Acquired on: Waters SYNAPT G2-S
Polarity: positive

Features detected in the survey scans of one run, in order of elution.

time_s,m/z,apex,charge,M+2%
378,159.893,1.0e3,-,-
378,251.080,7.6e2,-,-
378,189.052,7.1e2,-,-
378,213.078,5.8e2,-,-
383,311.959,1.1e3,-,-
383,279.046,1.0e3,-,-
383,261.043,9.7e2,-,-
383,175.042,9.0e2,-,-
383,232.904,7.9e2,-,-
383,148.964,4.8e2,-,-
387,126.921,1.0e3,-,-
387,393.069,9.9e2,-,-
387,129.018,8.7e2,-,-
387,303.037,8.6e2,-,-
387,381.037,8.6e2,-,-
387,335.012,8.4e2,-,-
387,291.042,8.1e2,-,-
387,221.030,8.0e2,-,-
387,117.024,7.9e2,-,-
387,231.046,7.7e2,-,-
387,209.072,7.3e2,-,-
387,275.091,6.8e2,-,-
387,171.081,6.8e2,-,-
387,209.034,6.5e2,-,-
392,321.043,1.1e3,-,-
392,125.937,9.9e2,-,-
392,239.068,9.6e2,-,-
392,299.045,9.0e2,-,-
392,249.049,7.8e2,-,-
392,259.067,6.8e2,-,-
392,273.076,6.6e2,-,-
392,427.026,6.1e2,-,-
392,166.019,5.5e2,-,-
395,339.044,9.5e2,-,-
395,195.834,8.9e2,-,-
395,133.012,8.3e2,-,-
395,181.000,5.9e2,-,-
399,277.107,5.8e2,-,-
407,253.141,9.8e2,-,-
407,125.986,9.2e2,-,-
